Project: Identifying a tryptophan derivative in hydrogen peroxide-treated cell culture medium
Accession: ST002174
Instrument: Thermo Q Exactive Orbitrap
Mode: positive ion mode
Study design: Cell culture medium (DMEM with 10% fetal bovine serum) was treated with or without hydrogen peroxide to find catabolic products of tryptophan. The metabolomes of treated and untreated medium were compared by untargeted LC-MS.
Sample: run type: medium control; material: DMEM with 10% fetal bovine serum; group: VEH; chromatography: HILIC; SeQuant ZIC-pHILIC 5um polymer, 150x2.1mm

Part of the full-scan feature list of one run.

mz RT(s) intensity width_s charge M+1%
267.1582 184 9.7e4 33 - -
224.1275 184 9.2e4 12 - -
225.1347 184 6.9e4 8 - -
216.1376 184 6.4e4 21 - -
201.1269 184 4.7e4 8 - -
292.1744 184 4.7e4 10 - -
105.0338 184 4.4e4 7 - -
298.1851 185 2.4e5 12 - -
163.1326 185 2.3e5 16 - -
149.0595 185 1.7e5 10 - -
361.9849 185 1.5e5 26 - -
218.1534 185 1.3e5 17 - -
308.1693 185 1.0e5 10 - -
172.1693 185 7.8e4 10 - -
217.1063 185 6.7e4 7 - -
281.1585 185 6.0e4 7 - -
183.1375 185 5.9e4 14 - -
219.1376 185 5.2e4 11 - -
253.1426 185 5.0e4 20 - -
221.1530 185 4.7e4 9 - -
342.2113 185 4.6e4 7 - -
123.0806 186 2.3e5 19 - -
253.9786 186 2.1e5 28 - -
211.0961 186 1.4e5 10 - -
169.0857 186 1.2e5 14 - -
239.0300 186 1.2e5 12 - -
97.0652 186 9.9e4 30 - -
736.5724 186 8.8e4 14 - -
304.1799 186 8.7e4 13 - -
564.3579 186 8.6e4 12 - -
237.1324 186 8.3e4 8 - -
332.0841 186 7.9e4 11 - -
278.1589 186 7.5e4 11 - -
510.3544 186 6.5e4 10 - -
199.1689 186 6.4e4 17 - -
237.1478 186 6.3e4 23 - -
223.1324 186 6.2e4 19 - -
206.1169 186 6.2e4 14 - -
285.1687 186 6.0e4 11 - -
260.1847 186 6.0e4 18 - -
372.2582 186 6.0e4 10 - -
556.3957 186 5.6e4 12 - -
180.1592 186 5.3e4 13 - -
207.1376 186 5.2e4 24 - -
290.2680 186 4.9e4 11 - -
480.3071 186 4.1e4 8 - -
351.1548 188 2.9e5 20 1 20
216.1953 188 2.6e5 12 - -
734.5662 188 1.9e5 7 - -
171.1889 188 1.6e5 12 - -
482.3593 188 1.5e5 17 - -
254.1589 188 1.3e5 12 - -
285.0933 188 1.1e5 15 - -
494.3228 188 1.1e5 14 - -
336.1186 188 1.1e5 15 - -
246.1693 188 1.1e5 11 - -
437.3474 188 1.1e5 8 - -
269.0985 188 1.0e5 21 - -
195.1375 188 8.0e4 21 - -
371.3256 188 7.6e4 14 - -
121.1013 188 7.1e4 35 - -
111.0807 188 7.0e4 29 - -
270.1115 188 7.0e4 27 - -
276.1795 188 6.7e4 11 - -
186.1485 188 6.0e4 20 - -
342.2475 188 5.9e4 8 - -
393.2583 188 5.4e4 9 - -
357.9551 188 5.0e4 10 - -
608.3838 188 4.2e4 10 - -
196.1440 189 2.4e5 9 - -
130.0321 189 2.1e5 14 - -
314.2162 189 1.7e5 12 - -
211.1324 189 1.4e5 24 - -
369.3507 189 1.3e5 25 - -
187.1436 189 1.3e5 11 - -
520.3309 189 1.2e5 11 - -
425.3107 189 9.3e4 5 - -
237.1688 189 9.0e4 12 - -
325.2211 189 8.4e4 9 - -
324.2006 189 8.2e4 13 - -
290.1587 189 8.0e4 12 - -
337.2358 189 7.5e4 9 - -
181.1220 189 7.0e4 31 - -
372.2731 189 6.9e4 7 - -
241.1427 189 6.0e4 28 - -
204.1014 189 5.8e4 11 - -
205.1220 189 4.6e4 15 - -
281.1738 189 4.5e4 10 - -
199.1437 189 4.4e4 20 - -
476.3054 190 2.3e5 12 - -
340.2318 190 2.2e5 12 - -
360.0594 190 2.1e5 11 - -
218.1381 190 2.0e5 11 - -
230.2472 190 1.8e5 12 - -
224.0192 190 1.8e5 11 - -
220.1440 190 1.7e5 12 - -
257.1057 190 1.7e5 11 - -
234.1482 190 1.1e5 12 - -
172.1461 190 1.1e5 9 - -
227.1272 190 9.8e4 24 - -
